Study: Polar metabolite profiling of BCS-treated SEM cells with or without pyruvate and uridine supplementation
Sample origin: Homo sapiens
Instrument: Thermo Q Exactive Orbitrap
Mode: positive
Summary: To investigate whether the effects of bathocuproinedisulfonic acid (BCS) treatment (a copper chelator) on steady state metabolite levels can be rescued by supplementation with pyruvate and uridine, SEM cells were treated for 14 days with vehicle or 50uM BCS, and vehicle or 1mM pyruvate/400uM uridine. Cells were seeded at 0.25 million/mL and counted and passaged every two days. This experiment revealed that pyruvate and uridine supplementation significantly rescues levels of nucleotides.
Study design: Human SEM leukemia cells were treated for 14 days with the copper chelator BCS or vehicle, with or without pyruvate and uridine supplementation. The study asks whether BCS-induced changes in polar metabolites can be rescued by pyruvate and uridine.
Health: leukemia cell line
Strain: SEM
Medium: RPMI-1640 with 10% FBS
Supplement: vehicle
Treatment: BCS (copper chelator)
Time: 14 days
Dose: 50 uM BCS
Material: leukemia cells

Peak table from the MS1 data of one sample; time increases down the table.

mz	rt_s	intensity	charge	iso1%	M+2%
244.165	580	1.9e5	-	-	-
227.102	580	1.2e5	-	-	-
199.169	580	1.1e5	-	-	-
135.060	580	9.1e4	-	-	-
213.159	580	8.7e4	-	-	-
194.048	580	8.1e4	-	-	-
371.313	580	8.0e4	-	-	-
352.319	580	6.1e4	-	-	-
213.094	580	6.0e4	-	-	-
158.165	580	5.8e4	-	-	-
130.054	582	3.5e5	-	-	-
148.070	582	2.4e5	-	-	-
263.086	582	2.4e5	-	-	-
178.023	582	1.9e5	-	-	-
371.095	582	1.8e5	-	-	-
161.164	582	1.7e5	-	-	-
89.107	582	1.5e5	-	-	-
242.076	582	1.5e5	-	-	-
488.119	582	1.3e5	-	-	-
130.058	582	1.3e5	-	-	-
344.216	582	7.6e4	-	-	-
212.164	582	5.7e4	-	-	-
110.060	582	5.3e4	-	-	-
340.026	583	4.2e5	-	-	-
538.133	583	3.0e5	-	-	-
284.031	583	1.8e5	-	-	-
205.190	583	1.8e5	-	-	-
234.019	583	1.5e5	-	-	-
194.084	583	1.3e5	-	-	-
129.138	583	1.2e5	-	-	-
79.021	583	7.0e4	-	-	-
86.096	585	4.5e5	-	-	-
361.088	585	3.9e5	-	-	-
516.150	585	3.0e5	-	-	-
71.072	585	1.7e5	-	-	-
80.973	585	1.3e5	-	-	-
70.065	585	6.5e4	-	-	-
123.080	585	5.6e4	-	-	-
130.159	586	6.3e5	-	-	-
222.028	586	5.2e5	-	-	-
104.107	586	3.1e5	-	-	-
298.095	586	1.8e5	-	-	-
132.121	586	1.4e5	-	-	-
199.144	586	1.3e5	-	-	-
419.080	586	1.1e5	-	-	-
425.042	586	1.1e5	-	-	-
494.141	586	1.1e5	-	-	-
187.180	586	9.2e4	-	-	-
113.071	586	7.0e4	-	-	-
139.055	588	6.1e5	-	-	-
184.050	588	2.1e5	-	-	-
550.205	588	2.1e5	-	-	-
444.377	588	1.3e5	-	-	-
174.204	588	1.1e5	-	-	-
237.169	588	8.7e4	-	-	-
395.158	589	4.9e5	1	18	-
263.049	589	2.9e5	-	-	-
582.207	589	2.7e5	-	-	-
401.149	589	1.2e5	-	-	-
353.122	589	1.2e5	-	-	-
166.026	589	7.3e4	-	-	-
242.126	591	3.9e5	-	-	-
80.973	591	2.2e5	-	-	-
159.185	591	2.1e5	-	-	-
92.046	591	1.4e5	-	-	-
363.186	591	1.2e5	-	-	-
121.044	591	1.0e5	-	-	-
663.449	591	9.9e4	-	-	-
202.180	591	9.0e4	-	-	-
116.034	591	9.0e4	-	-	-
517.154	591	7.1e4	-	-	-
186.052	592	2.9e5	-	-	-
369.116	592	1.9e5	-	-	-
166.062	592	1.5e5	-	-	-
398.079	592	1.4e5	-	-	-
871.191	592	1.2e5	-	-	-
134.117	592	1.2e5	-	-	-
274.273	592	9.4e4	-	-	-
461.356	592	8.5e4	-	-	-
393.288	592	7.8e4	-	-	-
713.112	592	7.2e4	-	-	-
691.130	594	6.1e5	-	-	-
710.110	594	5.6e5	1	21	-
178.122	594	1.7e5	-	-	-
192.138	594	1.2e5	-	-	-
721.499	594	9.5e4	-	-	-
172.097	594	9.1e4	-	-	-
337.092	594	7.5e4	-	-	-
170.117	594	6.6e4	-	-	-
345.103	595	1.5e5	-	-	-
76.458	595	1.2e5	-	-	-
244.164	595	9.3e4	-	-	-
293.194	595	7.3e4	-	-	-
837.136	595	6.6e4	-	-	-
123.099	595	6.2e4	-	-	-
380.165	595	6.1e4	-	-	-
95.060	595	5.8e4	-	-	-
660.099	597	2.1e5	-	-	-
172.071	597	1.4e5	-	-	-
184.096	597	1.3e5	-	-	-
